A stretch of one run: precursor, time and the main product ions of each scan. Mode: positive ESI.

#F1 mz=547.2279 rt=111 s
91.053 (0.036)
121.065 (0.163)
134.046 (0.086)
145.052 (0.026)
147.041 (0.040)
151.038 (0.047)
152.106 (0.156)
153.113 (0.046)
155.082 (0.025)
158.046 (0.025)
162.051 (0.033)
172.087 (0.055)
176.040 (0.045)
197.041 (0.036)
200.071 (0.047)
207.063 (0.074)
217.078 (0.034)
218.084 (0.052)
219.093 (0.030)
234.078 (0.153)
251.076 (0.025)
252.080 (0.044)
260.068 (0.054)
263.095 (0.066)
286.127 (0.030)
314.160 (0.033)
323.143 (0.030)
342.094 (0.025)
464.200 (0.026)
508.044 (0.041)
526.988 (0.037)
540.252 (0.032)
544.168 (0.135)
545.122 (0.030)
545.176 (0.048)
547.230 (1.000)

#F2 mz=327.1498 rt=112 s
81.068 (0.158)
113.027 (0.158)
122.028 (0.168)
131.046 (0.137)
137.064 (0.147)
145.060 (0.137)
146.977 (0.137)
149.059 (0.295)
163.069 (0.174)
167.072 (0.363)
173.069 (0.153)
179.105 (0.147)
199.076 (0.168)
203.037 (0.174)
205.122 (0.426)
213.051 (0.363)
215.066 (0.189)
223.134 (1.000)
224.121 (0.174)
239.074 (0.153)
241.050 (0.626)
243.103 (0.142)
253.087 (0.279)
257.083 (0.205)
259.103 (0.200)
269.098 (0.210)
271.101 (0.716)
277.079 (0.216)
281.922 (0.168)
283.086 (0.174)
285.111 (0.848)
286.111 (0.142)
295.128 (0.168)
297.110 (0.500)
309.124 (0.189)
315.100 (0.142)

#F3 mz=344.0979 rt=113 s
113.021 (0.069)
124.049 (0.076)
127.041 (0.085)
134.060 (1.000)
143.001 (0.069)
147.042 (0.091)
148.977 (0.073)
152.079 (0.097)
163.077 (0.154)
164.053 (0.100)
168.035 (0.069)
172.059 (0.076)
178.804 (0.112)
200.053 (0.076)
201.174 (0.073)
219.024 (0.115)
222.024 (0.106)
240.070 (0.073)
243.140 (0.097)
255.021 (0.103)
261.041 (0.073)
261.068 (0.069)
268.113 (0.069)
271.120 (0.118)
272.118 (0.085)
278.149 (0.069)
279.039 (0.069)
291.033 (0.079)
291.071 (0.088)
294.045 (0.242)
307.116 (0.076)
319.882 (0.115)
324.063 (0.085)
326.100 (0.073)
327.232 (0.079)
344.095 (0.426)

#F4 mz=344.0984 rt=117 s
105.044 (0.019)
110.077 (0.043)
116.045 (0.045)
121.065 (0.017)
125.057 (0.019)
132.043 (0.020)
134.060 (1.000)
135.066 (0.127)
137.059 (0.034)
159.123 (0.023)
174.976 (0.024)
185.061 (0.021)
215.041 (0.018)
218.961 (0.029)
222.998 (0.023)
223.063 (0.036)
224.078 (0.025)
237.032 (0.017)
243.105 (0.021)
243.172 (0.018)
244.063 (0.033)
249.046 (0.019)
251.798 (0.017)
255.040 (0.025)
259.109 (0.025)
267.090 (0.018)
281.095 (0.024)
284.111 (0.031)
285.990 (0.021)
294.127 (0.024)
295.094 (0.021)
299.030 (0.021)
301.064 (0.020)
312.933 (0.024)
326.089 (0.047)
344.097 (0.184)

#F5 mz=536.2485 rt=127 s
89.023 (0.021)
121.028 (0.147)
121.064 (0.161)
122.031 (0.038)
122.069 (0.033)
152.106 (0.213)
175.039 (0.094)
177.142 (0.029)
179.077 (0.021)
205.086 (0.034)
207.067 (0.056)
221.189 (0.025)
223.096 (0.512)
224.100 (0.039)
229.089 (0.029)
259.091 (0.039)
265.072 (0.033)
281.081 (0.031)
298.041 (0.024)
298.112 (0.021)
325.124 (0.020)
367.137 (0.112)
368.135 (0.034)
368.165 (0.025)
372.109 (0.024)
423.105 (0.025)
472.161 (0.025)
482.407 (0.020)
484.263 (0.023)
488.169 (0.021)
489.187 (0.021)
493.091 (0.024)
511.012 (0.021)
533.222 (0.020)
534.212 (0.021)
536.251 (1.000)

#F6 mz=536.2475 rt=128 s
119.084 (0.037)
121.030 (0.130)
121.064 (0.089)
145.055 (0.031)
147.045 (0.038)
152.108 (0.079)
153.107 (0.032)
161.130 (0.063)
175.060 (0.029)
177.131 (0.035)
205.085 (0.038)
207.066 (0.061)
209.156 (0.044)
223.097 (0.444)
224.098 (0.029)
225.101 (0.037)
227.162 (0.033)
234.106 (0.033)
259.095 (0.062)
259.938 (0.028)
260.103 (0.033)
281.085 (0.064)
283.159 (0.030)
290.070 (0.029)
323.095 (0.028)
371.140 (0.028)
440.992 (0.029)
457.159 (0.028)
511.036 (0.039)
515.112 (0.031)
533.158 (0.033)
533.227 (0.056)
533.306 (0.034)
534.201 (0.056)
534.289 (0.037)
536.248 (1.000)

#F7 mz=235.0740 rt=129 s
85.025 (0.070)
99.081 (0.070)
105.072 (0.119)
111.044 (0.097)
121.003 (0.146)
124.062 (0.097)
127.032 (0.158)
145.056 (0.109)
147.000 (0.079)
159.002 (0.192)
162.047 (0.103)
165.006 (0.070)
171.051 (0.739)
174.014 (0.073)
174.972 (0.091)
175.038 (0.082)
177.009 (0.100)
177.852 (0.103)
185.102 (0.246)
186.106 (0.258)
187.037 (0.261)
189.161 (0.088)
191.028 (0.079)
193.085 (0.103)
199.996 (0.079)
201.172 (0.076)
203.071 (1.000)
204.063 (0.070)
211.068 (0.176)
219.015 (0.115)
221.055 (0.100)
224.093 (0.070)
228.058 (0.097)
230.052 (0.076)
230.097 (0.508)
235.076 (0.657)

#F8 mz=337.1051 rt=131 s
94.029 (0.069)
112.072 (0.056)
119.057 (0.069)
144.087 (0.088)
147.047 (0.064)
158.987 (0.080)
175.078 (0.064)
184.903 (0.061)
187.031 (0.101)
199.991 (0.061)
227.070 (0.064)
229.098 (0.144)
238.874 (0.106)
243.020 (0.069)
247.081 (0.077)
252.998 (0.061)
255.006 (0.074)
263.056 (0.074)
264.134 (0.074)
267.080 (0.085)
276.906 (0.066)
277.913 (0.090)
298.076 (0.066)
300.081 (0.090)
301.040 (0.064)
303.131 (0.096)
305.084 (0.061)
307.056 (0.106)
307.089 (0.080)
312.928 (0.061)
313.061 (0.066)
314.927 (0.061)
330.098 (0.106)
335.026 (0.069)
335.134 (0.059)
337.105 (1.000)

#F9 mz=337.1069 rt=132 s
107.049 (0.055)
109.064 (0.061)
133.104 (0.044)
134.057 (0.041)
153.105 (0.046)
158.059 (0.041)
171.037 (0.048)
174.062 (0.043)
177.008 (0.043)
177.084 (0.041)
177.127 (0.041)
178.080 (0.046)
191.104 (0.068)
234.989 (0.052)
243.044 (0.065)
255.103 (0.063)
257.057 (0.048)
259.058 (0.043)
266.080 (0.052)
274.047 (0.044)
275.922 (0.041)
289.056 (0.043)
293.913 (0.052)
294.060 (0.081)
294.086 (0.055)
294.923 (0.137)
295.047 (0.055)
298.999 (0.055)
304.136 (0.048)
308.913 (0.046)
312.927 (0.152)
314.933 (0.059)
317.096 (0.043)
323.067 (0.067)
335.128 (0.113)
337.104 (1.000)

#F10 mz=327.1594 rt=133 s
99.992 (0.074)
129.062 (0.098)
131.084 (0.081)
137.053 (0.074)
157.061 (0.091)
159.049 (0.078)
162.020 (0.078)
175.040 (0.135)
176.046 (0.081)
178.083 (0.088)
183.072 (0.155)
184.089 (0.081)
201.063 (0.105)
202.052 (0.074)
207.070 (0.105)
207.143 (0.081)
214.072 (0.128)
215.073 (0.095)
217.061 (0.108)
227.079 (0.128)
229.062 (0.095)
231.095 (0.088)
239.072 (0.257)
239.937 (0.084)
240.023 (0.084)
241.050 (0.152)
253.087 (0.152)
255.073 (0.101)
268.052 (0.122)
271.096 (0.260)
272.105 (0.081)
285.115 (0.257)
296.068 (0.091)
297.115 (0.142)
325.165 (0.084)
327.162 (1.000)

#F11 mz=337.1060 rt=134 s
161.144 (0.051)
173.048 (0.042)
191.108 (0.042)
204.077 (0.045)
204.870 (0.068)
205.028 (0.038)
205.055 (0.083)
207.063 (0.036)
213.090 (0.045)
214.091 (0.062)
221.091 (0.047)
229.089 (0.210)
235.049 (0.049)
240.109 (0.051)
260.094 (0.076)
277.124 (0.040)
281.111 (0.042)
284.064 (0.045)
288.898 (0.059)
289.059 (0.053)
289.103 (0.055)
291.106 (0.062)
294.917 (0.066)
296.879 (0.059)
299.166 (0.049)
299.920 (0.040)
302.365 (0.053)
307.024 (0.049)
309.089 (0.040)
312.930 (0.113)
313.879 (0.047)
316.097 (0.074)
317.134 (0.074)
331.246 (0.038)
335.077 (0.062)
337.104 (1.000)

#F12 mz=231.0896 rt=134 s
81.033 (0.391)
90.956 (0.587)
119.087 (0.522)
134.061 (0.869)
139.075 (0.391)
147.025 (0.457)
147.042 (0.543)
147.084 (0.500)
154.067 (0.522)
168.961 (0.304)
168.984 (0.348)
175.040 (0.869)
176.979 (0.391)
177.052 (0.391)
181.168 (0.435)
184.086 (0.478)
185.061 (0.478)
188.047 (0.869)
191.027 (0.326)
194.054 (0.413)
197.052 (0.717)
200.026 (0.565)
200.093 (0.761)
200.995 (0.348)
201.095 (0.739)
206.058 (0.565)
207.134 (0.413)
208.061 (0.565)
209.095 (1.000)
212.081 (1.000)
214.047 (0.391)
215.070 (0.956)
222.172 (0.630)
223.014 (0.391)
229.101 (0.696)

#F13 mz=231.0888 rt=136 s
98.974 (0.144)
101.001 (0.180)
128.044 (0.153)
134.061 (0.432)
143.048 (0.288)
147.047 (0.207)
158.015 (0.153)
158.077 (0.189)
164.033 (0.279)
175.041 (0.171)
176.042 (0.531)
178.056 (0.234)
183.067 (0.189)
185.050 (0.270)
187.066 (0.144)
187.116 (0.144)
188.039 (0.234)
201.047 (0.180)
204.952 (0.198)
208.069 (0.135)
209.065 (0.180)
209.106 (0.261)
214.058 (0.315)
215.069 (0.162)
216.081 (0.243)
218.078 (0.270)
221.988 (0.279)
229.089 (0.135)
231.088 (1.000)

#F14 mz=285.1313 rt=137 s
115.055 (0.079)
139.004 (0.085)
145.058 (0.079)
151.075 (0.082)
159.068 (0.149)
162.136 (0.070)
163.057 (0.079)
165.059 (0.076)
170.058 (0.156)
173.046 (0.131)
174.054 (0.104)
183.044 (0.088)
185.042 (0.171)
185.066 (0.076)
187.064 (0.226)
194.048 (0.104)
198.061 (0.125)
198.988 (0.088)
207.082 (0.079)
210.049 (0.104)
214.051 (0.265)
215.062 (0.140)
226.053 (0.082)
227.057 (0.079)
242.051 (0.070)
243.055 (0.283)
244.017 (0.122)
251.091 (0.073)
251.819 (0.113)
252.036 (0.079)
258.075 (0.204)
261.014 (0.085)
262.941 (0.201)
267.066 (0.076)
271.051 (0.119)
285.127 (1.000)

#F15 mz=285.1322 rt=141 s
83.043 (0.062)
85.097 (0.069)
91.042 (0.046)
107.084 (0.074)
159.001 (0.046)
161.132 (0.053)
170.998 (0.125)
177.008 (0.053)
182.996 (0.044)
191.028 (0.076)
201.065 (0.046)
201.251 (0.076)
211.049 (0.060)
219.104 (0.065)
220.025 (0.060)
220.046 (0.171)
229.089 (0.048)
231.006 (0.058)
233.074 (0.074)
239.091 (0.083)
242.036 (0.051)
243.059 (0.048)
246.116 (0.074)
247.091 (0.058)
254.078 (0.088)
255.118 (0.074)
257.994 (0.048)
259.094 (0.055)
262.946 (0.120)
264.955 (0.048)
269.132 (0.058)
274.049 (0.055)
281.287 (0.055)
283.056 (0.141)
283.155 (0.055)
285.133 (1.000)

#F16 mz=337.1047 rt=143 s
116.078 (0.104)
131.050 (0.069)
131.085 (0.072)
146.059 (0.135)
147.043 (0.231)
153.031 (0.081)
181.030 (0.095)
182.006 (0.095)
183.097 (0.078)
187.046 (0.075)
191.057 (0.069)
197.136 (0.069)
209.035 (0.069)
209.181 (0.081)
221.032 (0.061)
230.054 (0.066)
230.104 (0.112)
237.052 (0.086)
253.136 (0.061)
266.014 (0.063)
267.099 (0.078)
290.156 (0.072)
293.964 (0.069)
294.915 (0.066)
297.914 (0.066)
300.126 (0.072)
303.060 (0.063)
312.931 (0.158)
316.165 (0.112)
317.104 (0.063)
319.086 (0.098)
321.132 (0.063)
325.049 (0.063)
331.203 (0.066)
335.155 (0.086)
337.103 (1.000)

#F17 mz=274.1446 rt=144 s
123.067 (0.059)
124.991 (0.072)
142.055 (0.064)
144.080 (0.178)
172.077 (0.167)
175.038 (0.054)
176.074 (0.157)
191.048 (0.124)
194.103 (0.072)
195.028 (0.054)
198.927 (0.072)
202.061 (0.072)
202.084 (0.333)
203.086 (0.152)
214.978 (0.054)
219.036 (0.077)
223.049 (0.059)
224.109 (0.160)
225.009 (0.075)
225.072 (0.062)
226.084 (0.162)
229.085 (0.072)
233.083 (0.064)
234.949 (0.183)
235.945 (0.062)
237.029 (0.103)
245.077 (0.085)
246.078 (0.077)
247.144 (0.093)
252.960 (0.108)
256.130 (0.376)
257.963 (0.088)
262.106 (0.062)
266.947 (0.057)
269.045 (0.093)
274.148 (1.000)

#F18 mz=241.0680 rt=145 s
111.071 (0.037)
116.983 (0.023)
125.020 (0.038)
135.038 (0.020)
159.067 (0.095)
161.059 (0.024)
174.945 (0.035)
175.039 (0.034)
181.048 (0.160)
182.053 (0.054)
183.077 (0.020)
187.019 (0.043)
189.049 (0.016)
191.007 (0.024)
200.049 (0.041)
203.043 (0.035)
211.023 (0.043)
211.066 (0.024)
211.096 (0.050)
212.080 (0.031)
213.056 (0.023)
214.051 (0.024)
217.031 (0.026)
219.097 (0.030)
221.106 (0.050)
227.053 (0.044)
236.025 (0.031)
241.070 (1.000)

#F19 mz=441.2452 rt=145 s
133.095 (0.032)
158.060 (0.029)
159.064 (0.037)
163.059 (0.029)
176.070 (0.037)
177.132 (0.040)
178.133 (0.039)
181.058 (0.039)
203.051 (0.139)
203.186 (0.053)
207.066 (0.067)
215.102 (0.029)
218.081 (0.128)
219.165 (0.029)
224.151 (0.035)
230.106 (0.030)
236.130 (0.030)
238.993 (0.037)
247.097 (0.032)
260.997 (0.035)
267.103 (0.034)
281.017 (0.033)
287.202 (0.029)
303.121 (0.046)
305.900 (0.030)
321.094 (0.124)
344.130 (0.035)
362.143 (0.042)
365.136 (0.039)
366.065 (0.052)
366.161 (0.034)
398.857 (0.062)
408.151 (0.046)
434.261 (0.033)
439.228 (0.076)
441.245 (1.000)

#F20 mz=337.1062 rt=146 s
124.006 (0.068)
127.047 (0.059)
131.046 (0.061)
134.062 (0.046)
157.069 (0.044)
157.101 (0.054)
159.065 (0.076)
180.069 (0.064)
189.123 (0.068)
195.077 (0.068)
197.014 (0.078)
198.928 (0.056)
200.042 (0.068)
205.042 (0.051)
228.087 (0.078)
231.043 (0.068)
246.058 (0.100)
247.174 (0.071)
259.092 (0.059)
260.059 (0.054)
262.065 (0.059)
273.067 (0.064)
276.901 (0.049)
278.913 (0.049)
283.130 (0.078)
286.898 (0.056)
289.118 (0.071)
289.156 (0.088)
292.903 (0.056)
294.916 (0.071)
295.922 (0.044)
315.028 (0.100)
320.027 (0.071)
322.999 (0.066)
335.094 (0.049)
337.104 (1.000)

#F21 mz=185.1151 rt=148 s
97.100 (0.046)
98.987 (0.044)
101.953 (0.037)
123.086 (0.039)
133.981 (0.100)
142.959 (0.122)
142.985 (0.172)
160.975 (0.042)
161.970 (0.031)
163.966 (0.059)
170.043 (0.175)
170.094 (0.042)
171.052 (0.076)
172.970 (0.089)
174.983 (0.044)
175.183 (0.065)
177.985 (0.033)
179.047 (0.063)
185.116 (1.000)

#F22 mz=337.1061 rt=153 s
81.071 (0.048)
104.864 (0.062)
121.023 (0.060)
175.117 (0.057)
177.053 (0.057)
191.120 (0.081)
194.074 (0.053)
201.044 (0.045)
203.066 (0.060)
216.083 (0.045)
229.048 (0.048)
243.048 (0.060)
243.070 (0.055)
243.103 (0.067)
260.052 (0.081)
274.112 (0.045)
276.078 (0.062)
276.893 (0.100)
277.110 (0.055)
287.105 (0.050)
294.919 (0.086)
295.912 (0.055)
300.073 (0.060)
306.109 (0.060)
310.876 (0.050)
311.070 (0.081)
312.924 (0.089)
314.933 (0.045)
315.103 (0.057)
316.928 (0.055)
318.067 (0.077)
322.146 (0.050)
325.106 (0.079)
329.662 (0.127)
335.168 (0.069)
337.105 (1.000)

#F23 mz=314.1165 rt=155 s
90.974 (0.130)
91.053 (0.092)
97.029 (0.130)
125.088 (0.122)
145.101 (0.107)
147.044 (0.092)
149.060 (1.000)
157.062 (0.080)
158.997 (0.164)
159.114 (0.103)
165.011 (0.084)
173.127 (0.099)
176.032 (0.172)
195.021 (0.099)
203.069 (0.103)
206.062 (0.099)
208.093 (0.095)
216.881 (0.103)
218.989 (0.141)
225.117 (0.084)
242.126 (0.141)
244.051 (0.088)
261.064 (0.107)
268.090 (0.130)
271.095 (0.195)
272.035 (0.088)
278.701 (0.164)
288.892 (0.084)
289.028 (0.084)
289.059 (0.191)
289.887 (0.092)
293.031 (0.095)
294.129 (0.095)
296.131 (0.111)
296.363 (0.095)
301.372 (0.092)

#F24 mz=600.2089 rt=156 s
127.038 (0.041)
152.068 (0.031)
152.106 (0.040)
175.036 (0.070)
183.080 (0.038)
189.079 (0.213)
190.087 (0.051)
200.074 (0.032)
207.068 (0.227)
216.070 (0.052)
217.047 (0.028)
219.167 (0.030)
232.097 (1.000)
233.103 (0.197)
244.061 (0.172)
245.064 (0.035)
249.125 (0.030)
258.037 (0.044)
273.057 (0.102)
275.114 (0.038)
290.083 (0.047)
299.118 (0.030)
307.122 (0.046)
335.072 (0.039)
363.004 (0.036)
375.012 (0.040)
394.148 (0.317)
395.146 (0.036)
437.511 (0.029)
451.099 (0.030)
494.960 (0.030)
533.099 (0.040)
580.152 (0.132)
581.146 (0.046)
582.136 (0.047)
600.208 (0.832)

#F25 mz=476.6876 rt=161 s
130.065 (0.150)
131.069 (0.022)
147.044 (0.019)
170.063 (0.046)
171.061 (0.015)
241.115 (0.015)
251.069 (0.020)
277.114 (0.018)
317.124 (0.022)
324.122 (0.015)
352.147 (0.017)
360.661 (0.018)
372.148 (0.016)
380.160 (0.021)
380.665 (0.026)
381.666 (0.016)
388.161 (0.023)
389.175 (0.023)
394.664 (0.016)
395.168 (0.016)
402.163 (0.034)
402.664 (0.032)
409.170 (0.025)
409.670 (0.015)
429.664 (0.018)
430.693 (0.026)
435.686 (0.032)
436.178 (0.080)
436.678 (0.037)
444.690 (0.483)
445.189 (0.319)
445.692 (0.077)
467.682 (0.019)
468.179 (0.020)
469.701 (0.017)
476.689 (1.000)

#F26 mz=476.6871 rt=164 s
130.063 (0.082)
143.030 (0.024)
148.046 (0.022)
161.139 (0.025)
175.039 (0.030)
214.057 (0.038)
226.085 (0.026)
229.089 (0.027)
239.073 (0.026)
240.107 (0.029)
243.094 (0.024)
251.072 (0.100)
259.096 (0.022)
279.042 (0.024)
297.037 (0.024)
298.106 (0.037)
353.151 (0.022)
373.147 (0.033)
393.154 (0.025)
394.169 (0.030)
421.005 (0.025)
430.688 (0.022)
431.109 (0.024)
431.178 (0.035)
436.178 (0.026)
442.168 (0.026)
444.688 (0.324)
445.065 (0.026)
445.192 (0.170)
445.700 (0.035)
450.165 (0.026)
459.148 (0.022)
468.177 (0.029)
469.691 (0.046)
470.801 (0.024)
476.686 (1.000)

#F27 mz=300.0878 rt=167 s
134.994 (0.058)
167.077 (0.043)
175.040 (0.137)
179.071 (0.048)
188.039 (0.050)
190.123 (0.034)
202.049 (0.034)
202.986 (0.043)
207.062 (0.051)
208.074 (0.041)
210.144 (0.038)
212.922 (0.055)
219.132 (0.036)
224.030 (0.036)
230.044 (0.033)
230.936 (0.062)
231.091 (0.039)
232.065 (0.050)
237.029 (0.036)
241.066 (0.053)
242.125 (0.041)
244.058 (0.244)
249.145 (0.045)
250.085 (0.055)
255.058 (0.045)
258.996 (0.033)
261.122 (0.045)
262.814 (0.039)
270.920 (0.033)
272.050 (0.084)
274.065 (0.048)
274.085 (0.057)
278.079 (0.043)
280.047 (0.041)
281.116 (0.060)
300.089 (1.000)

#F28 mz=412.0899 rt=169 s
147.042 (0.113)
152.066 (0.062)
159.047 (0.078)
175.042 (0.055)
181.032 (0.066)
181.060 (0.068)
185.039 (0.072)
189.053 (0.096)
189.075 (0.072)
196.052 (0.078)
203.076 (0.088)
213.043 (0.074)
214.043 (0.094)
230.036 (0.088)
234.112 (0.066)
242.040 (0.080)
244.082 (0.060)
244.967 (0.066)
258.035 (0.111)
258.143 (0.062)
261.032 (0.062)
273.057 (1.000)
274.062 (0.257)
275.078 (0.129)
282.127 (0.070)
314.079 (0.070)
334.076 (0.068)
359.096 (0.070)
365.118 (0.057)
368.880 (0.078)
392.128 (0.062)
394.075 (0.392)
395.095 (0.064)
404.839 (0.066)
410.170 (0.060)
412.087 (0.156)

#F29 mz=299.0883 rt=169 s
97.031 (0.189)
121.065 (0.129)
125.993 (0.084)
137.056 (0.112)
137.102 (0.096)
143.004 (0.133)
145.060 (0.092)
145.125 (0.072)
147.043 (0.092)
151.076 (0.088)
158.992 (0.084)
165.002 (0.104)
175.035 (0.293)
183.005 (0.072)
183.099 (0.100)
191.018 (0.072)
204.021 (0.108)
207.066 (0.217)
213.035 (0.064)
228.031 (0.169)
231.112 (0.125)
232.937 (0.241)
233.229 (0.064)
244.048 (0.217)
245.054 (0.112)
253.160 (0.076)
258.064 (0.064)
260.184 (0.100)
265.075 (0.104)
265.094 (0.116)
270.083 (0.112)
278.097 (0.153)
283.057 (0.096)
287.735 (0.149)
297.236 (0.112)
299.090 (1.000)

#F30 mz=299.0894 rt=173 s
140.005 (0.032)
145.969 (0.032)
158.997 (0.060)
162.075 (0.100)
175.036 (0.073)
189.056 (0.048)
193.177 (0.041)
203.993 (0.039)
208.075 (0.041)
214.056 (0.032)
219.019 (0.041)
231.073 (0.043)
231.102 (0.078)
234.977 (0.039)
242.036 (0.084)
242.885 (0.062)
244.053 (0.036)
253.024 (0.046)
258.089 (0.062)
258.896 (0.039)
259.021 (0.034)
259.067 (0.052)
265.071 (0.043)
265.107 (0.041)
266.053 (0.050)
266.087 (0.050)
266.948 (0.041)
280.090 (0.037)
280.119 (0.057)
281.071 (0.046)
282.279 (0.034)
285.060 (0.041)
285.103 (0.036)
287.060 (0.044)
297.243 (0.041)
299.089 (1.000)

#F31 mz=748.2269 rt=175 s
109.028 (0.192)
121.031 (0.084)
121.064 (0.124)
147.044 (0.087)
152.105 (0.229)
175.043 (0.111)
179.061 (0.189)
184.100 (0.102)
187.036 (0.177)
203.073 (0.672)
204.073 (0.220)
207.065 (0.291)
215.071 (0.087)
245.079 (0.195)
259.099 (0.099)
260.102 (0.081)
261.071 (0.102)
262.103 (0.105)
262.744 (0.099)
334.088 (0.118)
337.106 (0.102)
356.177 (0.136)
376.157 (0.090)
387.156 (0.133)
395.042 (0.118)
400.163 (0.093)
441.348 (0.087)
494.177 (0.087)
509.785 (0.087)
511.084 (0.155)
519.742 (0.099)
672.122 (0.093)
679.182 (0.087)
703.724 (0.087)
746.180 (0.087)
748.228 (1.000)

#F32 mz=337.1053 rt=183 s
95.082 (0.061)
105.034 (0.049)
119.089 (0.076)
184.971 (0.068)
186.003 (0.054)
194.075 (0.068)
205.125 (0.112)
212.001 (0.066)
230.933 (0.044)
242.919 (0.059)
249.107 (0.044)
259.093 (0.049)
261.066 (0.059)
275.091 (0.068)
287.061 (0.029)
292.997 (0.046)
295.913 (0.046)
304.299 (0.081)
309.834 (0.068)
310.123 (0.042)
311.160 (0.034)
312.920 (0.108)
313.050 (0.056)
314.942 (0.029)
317.180 (0.034)
322.101 (0.059)
335.078 (0.059)
335.213 (0.049)
337.102 (1.000)

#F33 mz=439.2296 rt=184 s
119.063 (0.167)
134.096 (0.130)
147.045 (0.089)
157.066 (0.115)
160.128 (0.089)
175.036 (0.112)
182.996 (0.093)
190.061 (0.089)
197.076 (0.089)
206.062 (0.100)
275.091 (0.216)
279.093 (0.141)
281.140 (0.100)
283.072 (0.097)
288.159 (0.156)
294.944 (0.086)
323.001 (0.100)
333.213 (0.104)
342.259 (0.145)
349.083 (0.097)
356.159 (0.104)
368.894 (0.130)
377.124 (0.100)
400.881 (0.100)
401.173 (0.108)
405.085 (0.093)
405.771 (0.115)
411.944 (0.104)
415.699 (0.100)
418.837 (0.097)
420.877 (0.089)
430.021 (0.093)
432.680 (0.126)
437.086 (0.104)
437.145 (0.112)
439.230 (1.000)

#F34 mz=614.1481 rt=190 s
130.051 (0.083)
131.047 (0.115)
146.007 (0.051)
173.060 (0.061)
177.032 (0.380)
185.055 (0.060)
189.055 (0.115)
199.042 (0.043)
201.055 (0.087)
203.071 (0.047)
207.066 (0.053)
231.012 (0.045)
231.044 (0.104)
232.020 (0.049)
233.060 (0.066)
243.103 (0.090)
247.040 (0.086)
249.036 (0.389)
258.035 (0.158)
259.094 (0.060)
261.060 (0.055)
263.017 (0.056)
273.058 (1.000)
274.062 (0.167)
275.058 (0.107)
289.053 (0.312)
290.053 (0.054)
305.032 (0.060)
306.076 (0.117)
307.085 (0.053)
322.068 (0.041)
451.099 (0.089)
521.108 (0.063)
580.148 (0.186)
596.131 (0.049)
614.148 (0.708)

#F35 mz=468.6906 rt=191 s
130.065 (0.204)
170.059 (0.019)
186.082 (0.014)
203.180 (0.017)
232.106 (0.021)
246.117 (0.014)
271.049 (0.038)
289.059 (0.044)
298.097 (0.023)
304.085 (0.081)
305.086 (0.025)
353.141 (0.014)
355.132 (0.017)
361.106 (0.017)
366.144 (0.020)
367.151 (0.020)
381.180 (0.015)
384.158 (0.023)
389.177 (0.013)
389.669 (0.014)
390.661 (0.015)
395.650 (0.017)
398.153 (0.014)
404.671 (0.014)
405.161 (0.019)
446.684 (0.014)
451.669 (0.014)
454.692 (0.042)
455.198 (0.028)
460.176 (0.074)
460.679 (0.024)
460.717 (0.014)
461.186 (0.015)
466.138 (0.070)
467.184 (0.021)
468.691 (1.000)

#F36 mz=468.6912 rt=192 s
130.067 (0.065)
159.097 (0.015)
203.073 (0.014)
259.092 (0.015)
263.075 (0.014)
265.110 (0.013)
271.047 (0.014)
304.081 (0.030)
309.122 (0.015)
327.084 (0.017)
327.145 (0.015)
330.149 (0.013)
361.652 (0.020)
365.152 (0.014)
367.138 (0.019)
376.161 (0.017)
395.664 (0.018)
396.145 (0.028)
404.155 (0.019)
405.154 (0.016)
405.657 (0.022)
417.133 (0.023)
419.661 (0.013)
443.672 (0.014)
446.191 (0.023)
455.200 (0.031)
455.694 (0.036)
456.197 (0.014)
459.679 (0.021)
460.180 (0.065)
460.678 (0.032)
461.189 (0.016)
461.707 (0.018)
466.135 (0.023)
467.130 (0.021)
468.691 (1.000)

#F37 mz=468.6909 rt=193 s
130.066 (0.144)
131.070 (0.059)
169.049 (0.039)
221.023 (0.043)
237.091 (0.055)
278.087 (0.032)
284.134 (0.030)
288.007 (0.030)
304.078 (0.095)
341.161 (0.033)
342.155 (0.040)
346.119 (0.038)
347.135 (0.030)
367.016 (0.037)
386.785 (0.046)
389.101 (0.033)
394.160 (0.034)
395.657 (0.031)
404.086 (0.030)
405.663 (0.050)
412.149 (0.037)
417.043 (0.035)
419.144 (0.032)
424.090 (0.034)
424.161 (0.030)
426.505 (0.031)
431.733 (0.036)
446.840 (0.030)
447.188 (0.030)
454.688 (0.090)
459.672 (0.040)
460.115 (0.035)
461.187 (0.031)
461.704 (0.038)
466.133 (0.045)
468.689 (1.000)

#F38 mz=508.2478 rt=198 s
127.035 (0.062)
131.065 (0.048)
152.070 (0.053)
159.090 (0.110)
169.076 (0.051)
175.037 (0.044)
187.089 (0.047)
187.143 (0.078)
203.041 (0.039)
239.079 (0.054)
251.072 (0.150)
258.076 (0.043)
264.100 (0.065)
265.085 (0.075)
269.082 (0.044)
281.079 (0.292)
289.054 (0.231)
299.092 (0.098)
324.148 (0.056)
326.173 (0.049)
360.656 (0.050)
371.209 (0.044)
415.374 (0.053)
418.246 (0.042)
459.029 (0.041)
461.701 (0.048)
463.722 (0.042)
473.580 (0.042)
486.241 (0.039)
489.189 (0.050)
494.255 (0.043)
499.204 (0.056)
499.244 (0.147)
499.740 (0.049)
505.826 (0.042)
508.251 (1.000)

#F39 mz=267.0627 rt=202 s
201.002 (0.076)
203.075 (0.093)
213.027 (0.140)
237.088 (0.093)
242.881 (0.051)
246.087 (0.081)
258.103 (0.131)
267.066 (1.000)

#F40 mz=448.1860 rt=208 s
97.028 (0.050)
127.032 (0.043)
135.083 (0.059)
164.079 (0.062)
177.042 (0.044)
196.063 (0.044)
199.111 (0.059)
203.070 (0.233)
219.130 (0.093)
244.125 (0.064)
249.071 (0.066)
256.097 (0.046)
258.979 (0.077)
276.128 (0.052)
286.977 (0.052)
299.113 (0.080)
302.978 (0.060)
313.153 (0.057)
327.668 (0.059)
329.090 (0.050)
345.166 (0.059)
350.872 (0.046)
351.116 (0.044)
359.888 (0.050)
367.162 (0.166)
367.665 (0.084)
369.171 (0.048)
391.156 (0.057)
402.046 (0.066)
403.987 (0.046)
406.316 (0.050)
410.187 (0.044)
424.470 (0.052)
445.098 (0.050)
445.681 (0.068)
448.185 (1.000)

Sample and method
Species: Citrus sinensis
MS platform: maXis 4G
Preparation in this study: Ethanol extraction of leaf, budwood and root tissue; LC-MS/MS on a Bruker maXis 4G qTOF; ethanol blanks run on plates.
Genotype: rootstock Sour Orange
Disease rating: 4.5
Strain: Parson Brown scion
Extract: ethanol
Material: Roots
Setting: orchard grove
Health: Sick
Dataset: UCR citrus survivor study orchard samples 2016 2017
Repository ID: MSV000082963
